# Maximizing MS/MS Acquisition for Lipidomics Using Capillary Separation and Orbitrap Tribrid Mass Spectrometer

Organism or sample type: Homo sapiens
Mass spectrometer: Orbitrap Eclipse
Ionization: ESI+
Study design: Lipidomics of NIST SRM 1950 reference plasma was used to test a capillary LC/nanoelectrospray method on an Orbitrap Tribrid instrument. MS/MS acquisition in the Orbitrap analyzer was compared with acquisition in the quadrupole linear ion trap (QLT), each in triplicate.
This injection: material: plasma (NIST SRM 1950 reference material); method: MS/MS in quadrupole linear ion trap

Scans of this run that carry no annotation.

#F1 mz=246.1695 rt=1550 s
54.9510:100  68.9350:535  73.0631:58  81.0680:50  83.0000:169  93.0521:46  97.0130:57  100.9560:66  109.0200:90  113.9710:88  115.0331:999  131.8740:45  133.9630:59  147.0231:56  161.9440:134  164.1670:60  190.0981:70  203.9100:50  217.9130:150  222.9990:59  229.0751:57  234.0291:47

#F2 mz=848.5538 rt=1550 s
71.0240:43  125.0290:37  139.0640:53  149.0670:21  162.8600:329  184.0750:999  185.1140:185  185.9640:22  196.0560:19  198.0201:478  287.9711:20  371.1160:23  532.8880:26  597.4970:46  597.9521:30  627.4760:94  665.4880:65  721.3781:22  781.0010:18  789.4380:430  789.9240:45  790.2530:27

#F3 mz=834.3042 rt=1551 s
73.0770:12  95.0720:23  96.9770:14  99.0730:34  99.8850:43  183.9410:999  341.3351:15  447.2920:12  506.4690:66  524.4200:123  550.4210:63  568.3950:18  651.5960:60

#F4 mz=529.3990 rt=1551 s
57.0081:21  59.9480:23  80.9250:32  86.0251:45  102.0970:22  104.1391:778  122.9350:31  124.9880:24  182.9971:36  184.0780:999  184.9770:351  257.2701:31  258.0230:25  264.2740:94  369.2610:115  417.3170:22  418.2810:56  471.0811:21  474.3690:218  495.5041:203  512.2780:173  512.5980:70

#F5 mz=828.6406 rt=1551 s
86.0860:103  118.1290:279  125.0710:38  146.9500:99  184.1320:999  185.1680:79  186.0110:44  286.3121:14  513.2010:11  526.1810:12  550.9731:16  570.4670:14  570.8400:13  577.1330:13  623.5430:55  629.5980:11  645.1810:11  645.5270:379  646.1021:14  725.8851:19  769.5140:190  770.0781:18

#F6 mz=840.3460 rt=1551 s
83.0331:24  86.0810:158  87.0210:550  99.0151:23  136.8590:22  146.9420:32  184.0520:999  185.1340:286  186.0871:433  186.7950:49  187.1610:167  187.8060:29  323.9760:26  394.9590:126  420.8620:25  421.1930:31  497.1730:31  527.1370:94  651.5300:37  657.5861:194  658.2430:43  781.6410:94

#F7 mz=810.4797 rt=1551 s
94.9260:13  99.9260:10  183.9400:999  478.4100:46  496.4320:97  524.4130:12  554.4300:49  572.4130:12  627.6050:42

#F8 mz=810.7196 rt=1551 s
88.0100:191  89.0440:15  183.9150:999  185.9870:12  479.3951:13  496.3850:26  497.4120:27  555.3940:14  628.6090:21

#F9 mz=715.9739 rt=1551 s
273.2401:69  355.7580:116  383.8150:274  398.8960:73  425.8351:359  440.8081:92  441.1340:46  466.8250:53  467.9440:117  482.8170:90  494.5460:57  510.0200:376  514.1180:86  541.8140:51  563.8560:55  571.5640:340  572.5931:158  573.5710:999  574.0760:91  577.9870:181  590.8150:63  604.9810:146

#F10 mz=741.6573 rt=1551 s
81.0111:52  82.9080:27  95.1210:35  105.0250:24  147.0290:84  184.0990:999  185.0430:334  186.0051:245  313.1150:114  314.3540:111  410.9521:76  452.5490:26  509.6630:36  536.4180:72  536.8290:116  558.5740:70  599.4891:44  600.5520:467  618.8800:48  619.2660:53  682.1820:40  682.5940:355

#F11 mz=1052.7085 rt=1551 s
95.1210:220  184.1561:648  185.0680:200  189.9150:160  253.2710:325  255.3000:284  264.1120:999  266.1910:213  282.3381:591  283.2050:512  359.1890:246  455.5110:162  495.9970:193  526.4901:179  548.5500:387  549.5350:474  550.5420:518  791.0030:387  816.7090:184  844.4580:186  856.6171:289  1036.6400:180

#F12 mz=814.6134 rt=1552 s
86.0820:57  87.0711:15  125.0220:26  146.9571:14  184.0341:999  185.0060:402  186.0611:401  187.0730:89  188.0730:18  631.5330:24  755.5280:35

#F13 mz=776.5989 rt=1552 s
68.9650:41  81.0421:36  86.0621:225  86.9910:53  95.0290:50  97.0801:51  146.9440:727  184.1060:722  185.0710:114  186.0370:122  385.4141:51  386.2880:130  387.3930:110  475.2480:36  570.5890:69  571.6050:376  592.5230:172  593.6260:999  635.5760:87  652.5391:48  717.0880:36  717.5400:564

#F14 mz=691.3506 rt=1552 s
86.0311:24  103.9370:10  105.0600:11  124.9191:12  147.0991:12  184.0441:670  186.0521:30  314.3240:364  315.2690:999  315.8120:47  507.9581:12  509.3781:12  568.3410:19  594.5430:14  675.3441:310  675.8641:34

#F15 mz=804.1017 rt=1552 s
111.1140:132  147.1190:122  183.9480:886  185.0600:129  267.2840:160  301.0851:61  313.2410:75  327.0810:75  328.2171:130  355.0100:73  438.7370:102  522.1280:88  600.5671:163  621.3051:68  621.7791:100  622.5060:999  623.0681:70  633.8020:100  673.3080:75  673.6390:113  746.4360:305  775.6661:83

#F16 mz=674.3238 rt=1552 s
70.9691:23  104.1441:16  184.0701:889  185.0090:107  189.0780:29  314.2950:187  315.2850:853  316.3210:999  316.7960:43  355.8120:30  370.7880:16  383.9331:35  397.8421:18  425.9900:20  467.7610:36  468.1310:34  496.8071:16  510.0280:52  512.4980:15  517.4570:17  535.5880:53  552.0861:89

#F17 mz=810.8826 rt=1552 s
86.9170:363  88.0900:229  104.8940:53  183.1820:83  183.8670:999  478.4020:25  496.4081:48  524.3940:12  554.4440:26  627.6170:26

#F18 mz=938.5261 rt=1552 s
86.0950:640  163.0841:307  184.0621:420  241.8201:144  242.9201:207  243.9900:340  261.9280:205  277.0340:119  285.9080:143  286.9600:514  287.9181:338  369.3011:119  506.3050:780  506.7660:157  507.3661:335  526.1271:254  550.3120:999  550.7600:173  551.2960:484  608.1740:126  654.1610:149  746.9770:137

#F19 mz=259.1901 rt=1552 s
68.9190:757  71.0871:604  83.0411:365  92.9950:674  101.0700:946  111.0750:981  122.9740:676  128.9910:467  131.0770:320  133.1740:377  146.9901:999  148.9740:444  161.0070:396  170.9350:390  175.0871:706  183.0731:321  189.1781:435  199.0340:344  203.1530:526  213.1510:339  217.2641:434  241.1340:787

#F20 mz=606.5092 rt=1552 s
67.0010:102  81.0540:129  95.1100:148  107.1361:103  109.0721:141  158.8360:97  161.0831:109  173.1240:90  184.0980:165  203.0781:108  241.3000:121  269.2980:147  285.3000:999  287.1701:96  311.2470:206  313.3260:599  333.2480:139  335.2050:97  337.2121:200  361.2121:247  571.3950:193  571.8590:158

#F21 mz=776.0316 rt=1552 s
184.0600:805  298.9900:286  301.2770:688  356.9550:273  357.3060:259  386.7750:437  427.8990:365  428.9691:466  443.9240:319  470.9100:966  485.9090:367  512.9380:999  516.8450:636  523.7750:212  525.6801:208  528.8340:372  543.7870:248  545.0021:727  566.4861:229  581.0580:620  608.0040:344  717.8380:564

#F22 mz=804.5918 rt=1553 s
73.0780:42  86.0380:47  97.0430:27  121.0050:35  125.0461:73  147.1140:58  183.9641:999  184.9790:165  186.1500:110  325.2610:28  367.2151:27  415.1200:26  444.1300:36  506.0891:27  575.3940:27  582.5701:45  619.3690:44  620.4611:250  662.6150:38  671.3130:35  744.4771:133  772.5360:25

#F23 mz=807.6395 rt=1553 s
125.0490:22  146.9771:51  184.0950:999  185.0070:134  602.6251:39  623.5530:25  624.5770:191  748.5340:77  807.6360:73

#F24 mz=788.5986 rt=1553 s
71.0610:16  86.0881:73  95.0721:44  97.1040:11  125.0100:15  147.0111:25  184.0851:999  185.0811:408  186.0750:335  187.1450:74  188.0941:15  267.0770:13  310.2021:29  605.4500:69  647.5771:16  729.4891:114

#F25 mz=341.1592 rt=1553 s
54.9130:137  57.0150:40  71.0040:22  73.0321:353  75.0011:11  81.0040:23  83.0551:20  91.0590:364  95.0271:18  97.0461:15  99.0611:999  101.9971:11  111.1110:13  122.9400:12  211.0880:12  225.1201:13  229.1830:26  269.2370:23  285.1701:24  305.1870:13  324.7320:43  325.1060:62

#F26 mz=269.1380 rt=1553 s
54.9180:388  56.0031:111  56.9360:147  57.9710:26  69.0480:26  70.0360:27  71.0201:133  81.9610:41  83.0530:39  88.0280:31  99.0090:999  99.9570:560  105.1041:22  126.1500:23  135.1290:28  158.0540:112  195.0440:27  197.1131:22  199.1071:23  224.2530:27  228.0450:107  252.1400:49

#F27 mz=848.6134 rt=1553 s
86.0311:126  86.9561:19  124.9660:28  162.9831:95  184.0450:999  185.0670:113  186.0841:29  198.0910:140  571.5001:15  627.6431:11  665.5780:79  789.5010:142

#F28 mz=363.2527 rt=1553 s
56.9840:451  71.0870:36  81.1040:40  83.0470:33  84.0200:24  85.1050:40  95.0731:60  98.9870:31  105.0740:23  129.0650:24  148.9731:999  162.9181:26  202.1440:98  245.1630:22  251.0701:297  291.0271:28  307.1021:176  312.8190:58  316.8550:23  344.7570:24  345.1920:79  346.0950:32

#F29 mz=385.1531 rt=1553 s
73.0951:251  91.0130:237  99.0060:233  149.0460:562  151.0741:209  161.9630:356  167.1181:236  221.2680:172  223.0771:403  224.8050:365  225.2010:719  225.9820:294  227.0000:999  229.0250:497  238.9470:195  241.2031:535  245.9980:331  297.2831:248  299.0510:213  301.0590:371  331.0220:211  358.9110:236

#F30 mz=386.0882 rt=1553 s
72.9351:304  74.0080:247  91.0611:197  99.0900:380  148.9830:279  167.0521:194  219.0170:504  220.9960:375  222.0300:464  225.0520:933  226.0040:999  226.9610:208  227.9920:183  238.8610:173  239.1880:185  240.0640:602  245.0960:529  263.0641:299  296.0471:245  300.1020:371  357.3090:201  358.0110:463

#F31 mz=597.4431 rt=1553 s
67.0600:21  81.0731:27  83.0530:51  95.0651:15  97.0491:25  119.0530:14  121.0011:15  122.9690:20  139.1020:27  165.1400:21  191.1890:15  197.2090:19  283.9360:16  311.2831:15  415.3390:30  429.1920:82  485.3000:999  486.0131:15  527.1290:16  541.4180:761  542.0291:34  579.4980:24

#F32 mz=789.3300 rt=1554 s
69.0330:24  70.9810:34  81.0291:46  83.0691:15  86.0800:206  95.1180:30  97.0230:17  109.0900:21  121.0130:16  123.0980:13  135.0610:18  137.0461:11  146.9510:333  175.1221:11  184.0231:486  305.3351:42  585.5430:159  607.5790:380  608.3020:12  649.5851:14  731.5850:999  773.3060:14

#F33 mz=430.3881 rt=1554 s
56.9340:100  70.9960:167  85.0751:128  91.0701:144  98.9730:95  123.1340:131  163.1040:230  164.0161:100  165.0080:999  165.9960:461  175.1091:97  177.2000:95  191.0920:140  192.1900:143  202.1920:236  204.1270:148  205.0080:256  206.1260:109  216.2270:247  359.0781:104  359.6750:157  360.0681:202

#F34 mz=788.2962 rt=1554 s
71.0270:49  81.0610:70  83.0351:43  85.9730:131  87.1150:41  95.0530:61  98.0900:33  146.9290:135  184.0800:999  185.0730:316  186.0790:269  186.9301:67  311.2470:33  311.7770:52  312.2860:456  313.2370:36  490.4741:35  605.6760:30  606.5040:126  665.4260:63  730.5230:320  772.4190:234

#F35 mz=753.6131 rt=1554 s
125.0620:17  184.1030:999  185.0210:308  186.0510:120  570.5800:68

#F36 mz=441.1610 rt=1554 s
56.9470:43  69.0470:28  81.0500:50  83.0551:37  95.0820:53  97.0630:44  99.0581:999  102.1311:29  109.1230:61  111.0880:41  120.9560:61  153.0621:59  158.9790:105  180.9921:43  265.0421:36  284.1601:34  315.1180:25  352.1900:408  356.8990:56  381.2771:90  381.7531:38  385.1220:34

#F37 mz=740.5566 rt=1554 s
70.9891:15  81.0830:13  83.0700:11  85.0030:11  86.1210:58  119.1381:12  125.0490:21  146.8830:22  184.0540:999  185.0240:299  186.0820:104  300.3751:43  313.2990:85  535.5811:46  557.5550:34  599.5801:208  681.5720:120

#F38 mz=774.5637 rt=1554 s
79.0661:13  81.0570:15  86.1121:56  87.0660:11  91.0451:14  93.1310:16  95.1090:19  105.0630:14  121.0270:11  125.0390:22  146.9610:45  184.0790:999  185.0361:249  186.0660:99  292.3240:18  385.2860:203  390.3021:64  569.5701:11  591.5341:29  650.5820:35  715.5341:17

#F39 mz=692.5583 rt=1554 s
86.0790:33  104.1040:12  184.0251:999  185.1150:18  186.1800:18  314.2950:186  314.7220:18  315.3340:421  450.3810:10  467.8420:12  550.9291:12  559.2290:10  572.8030:10  594.5220:19  674.4430:10  675.3430:258

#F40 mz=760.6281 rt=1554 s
125.0851:19  184.1050:999  184.9950:273  186.0220:107

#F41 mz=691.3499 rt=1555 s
86.0420:89  184.0741:999  185.1850:173  315.3681:276  316.2250:271  382.7401:48  398.8980:37  417.2991:35  467.5580:52  470.9730:41  488.2320:34  523.9020:65  550.9800:154  551.5500:48  581.4740:65  582.8260:75  606.6510:34  633.5670:43  635.4370:49  637.4161:42  675.9611:130  676.3970:228

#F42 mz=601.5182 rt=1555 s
67.0371:455  69.0161:337  71.0011:308  79.0411:243  81.0800:813  83.0810:460  93.1190:463  95.0611:999  97.1160:369  107.1291:294  109.1330:582  111.0810:134  119.1100:151  121.1230:536  123.1290:387  133.1510:156  137.0851:143  149.0670:182  163.1310:161  239.2780:143  263.1151:143  313.3340:680

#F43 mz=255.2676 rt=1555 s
54.9190:763  57.0360:911  69.0190:999  71.0780:440  81.0660:282  94.9880:686  97.0660:693  98.9941:449  107.0690:224  109.0410:552  111.1001:618  114.0400:462  121.0751:255  137.1110:225  141.9620:503  156.9160:301  159.0870:264  167.1850:229  171.0901:402  173.1501:229  195.1310:346  199.2020:740

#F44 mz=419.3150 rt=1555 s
56.9790:839  69.0061:84  70.9521:702  71.9880:199  81.0220:115  83.0290:332  85.0760:316  88.9470:120  97.0660:101  108.9651:267  123.0790:168  148.9060:475  149.8681:331  150.9601:297  171.0600:999  172.0210:955  183.9851:74  236.9770:77  241.1250:75  365.1301:149  385.1100:77  407.4190:81

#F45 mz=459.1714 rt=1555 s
57.0490:107  72.9490:97  91.0480:130  149.0010:342  149.9760:169  159.0350:948  167.0300:262  167.9830:198  216.2600:82  220.9460:185  221.2570:86  222.1400:205  225.0201:303  226.0650:431  239.0721:275  240.2140:299  282.1241:107  296.1761:84  298.9100:148  300.0890:301  369.9710:123  383.3260:999

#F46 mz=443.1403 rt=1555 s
56.9660:68  71.0770:120  81.0570:11  121.1251:50  139.1541:143  149.0200:28  157.0900:12  167.0300:22  185.0981:280  203.1611:999  203.8270:11  221.1590:12  222.1340:18  239.0690:18  315.3190:36

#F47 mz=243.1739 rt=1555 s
54.9180:887  57.0080:881  69.0810:257  81.0130:444  85.0830:267  90.8670:243  95.0780:696  99.0890:381  102.0830:999  105.0601:284  109.1500:452  112.9541:866  119.0961:276  131.0730:321  133.1630:234  145.1830:443  159.0330:258  169.1601:342  187.0561:283  201.0800:250  215.0680:242  225.1201:258

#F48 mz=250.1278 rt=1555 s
58.9900:370  79.0050:204  81.0530:565  95.0751:123  99.0170:296  101.0451:444  105.0400:370  117.0411:199  117.9570:146  122.0391:121  124.1661:123  127.0201:196  150.0801:240  159.1420:255  161.1230:351  161.8950:231  167.9471:162  174.9350:193  192.0450:167  194.2240:343  203.9881:288  231.9880:999

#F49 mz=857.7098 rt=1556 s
86.0911:115  87.0750:16  94.9780:15  146.9691:177  184.1060:98  470.2430:10  513.3670:11  514.2890:24  651.6180:17  652.5861:113  673.5320:121  674.6060:999  797.5710:33  798.5980:288

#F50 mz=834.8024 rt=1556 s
87.0050:255  183.8830:999  506.3921:29  524.4161:46  550.3530:22  651.6100:31

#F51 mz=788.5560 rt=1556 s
81.1060:12  86.0720:83  87.0750:21  95.0921:18  97.1220:11  125.0490:23  146.9640:41  184.0990:999  185.0250:396  186.0741:369  187.0791:86  188.0181:19  267.1761:19  279.2670:13  310.3470:22  605.4810:68  647.5861:12  729.4730:97

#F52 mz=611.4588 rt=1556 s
69.0540:144  82.9600:182  97.0731:201  111.1161:83  149.0251:62  221.1530:65  222.9180:75  238.9500:64  286.9600:127  299.1891:89  301.0440:95  355.0090:373  356.2370:192  356.9780:350  357.3750:73  417.0301:63  444.1281:72  499.2430:128  500.3470:728  555.4390:107  556.3911:999  556.8541:150

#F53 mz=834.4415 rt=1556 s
183.9230:999  506.5050:18  524.4401:31  550.3260:21  651.6180:22

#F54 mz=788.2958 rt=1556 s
69.0820:15  71.0480:52  80.9700:31  85.1080:33  95.0520:23  97.1070:21  107.0260:13  109.1451:23  121.0890:23  125.1010:19  146.9080:290  175.1570:12  184.0551:723  185.0290:14  305.2610:19  312.1110:14  489.9620:14  585.6000:142  607.5551:496  649.5720:34  731.4830:999  732.1460:23

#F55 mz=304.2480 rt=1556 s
55.0271:114  56.9750:72  68.9930:999  71.0420:121  72.9150:110  81.0660:93  83.1141:81  88.0331:56  90.9960:79  95.1121:61  99.0030:348  109.0821:54  113.0520:517  116.8660:55  123.0440:56  149.0541:56  159.9110:53  215.1061:84  230.2051:61  231.1081:69  262.2071:79  286.2050:51

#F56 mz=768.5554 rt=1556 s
183.9360:999  482.4520:13  502.3690:34  506.3600:18  627.5820:101

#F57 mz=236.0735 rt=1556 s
56.9870:394  58.0050:111  58.9660:31  77.1081:101  95.0300:517  102.0551:127  103.9980:131  105.1310:84  107.0790:40  109.9821:51  124.0281:36  133.0880:78  135.0740:83  136.1581:32  140.9361:500  159.1040:60  160.0490:31  175.1931:32  179.1010:100  180.1100:405  194.0061:28  219.0710:999

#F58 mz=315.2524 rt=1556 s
56.9770:350  69.0370:150  71.0660:328  81.0620:310  91.0580:434  92.0441:228  93.0530:183  97.1340:207  99.0780:94  110.9420:135  121.0380:500  139.1080:999  149.0331:495  149.9680:171  151.0560:149  159.1350:150  173.0220:102  185.1460:261  187.0150:137  203.0670:709  226.1170:273  255.1410:94

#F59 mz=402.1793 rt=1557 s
73.0920:144  99.0820:999  100.1360:358  128.9540:127  149.0460:316  149.9880:140  167.0660:201  171.1900:248  185.0320:193  221.0680:413  222.0340:397  225.0970:625  226.0670:908  226.9751:181  228.0030:136  239.0130:385  239.9900:636  294.9071:127  295.2870:147  296.1471:839  300.1090:290  314.0450:189

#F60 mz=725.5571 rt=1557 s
66.9980:34  79.0291:33  81.0840:58  86.0231:84  91.0410:34  93.1070:37  95.1180:57  105.1431:35  119.0701:48  129.0391:76  133.0640:37  146.9801:105  171.0221:31  184.0780:32  203.2240:51  269.2410:33  361.3530:277  362.2961:373  364.2640:200  365.1771:88  542.5540:999  666.5140:650

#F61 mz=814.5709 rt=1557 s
70.9600:12  86.0731:127  94.9981:15  97.1051:12  117.1100:14  121.1271:13  125.0211:28  146.9770:191  184.0331:999  185.0240:420  186.0240:327  187.1160:80  224.1021:10  305.1690:10  609.5491:23  631.5660:285  673.5690:10  755.5571:463  756.2090:12

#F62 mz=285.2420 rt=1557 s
54.9860:347  56.9601:996  69.0350:238  71.0630:693  81.0021:388  83.0100:130  88.0360:824  89.0160:357  95.0880:486  97.1041:142  99.1370:753  109.1190:175  111.0881:131  142.0550:999  143.0910:533  144.0831:860  152.9170:130  159.9540:284  171.0750:219  229.1970:170  243.0271:203  269.0301:370

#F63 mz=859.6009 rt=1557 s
86.0840:160  87.0831:17  95.0730:24  109.0621:23  125.1110:16  146.9830:271  148.0380:20  184.0190:422  185.0341:61  186.0131:13  283.9041:16  313.2520:13  468.1131:12  511.4110:13  517.4941:21  653.5081:29  654.6020:156  675.6840:161  676.2241:31  676.6290:999  799.6050:38  800.5361:406
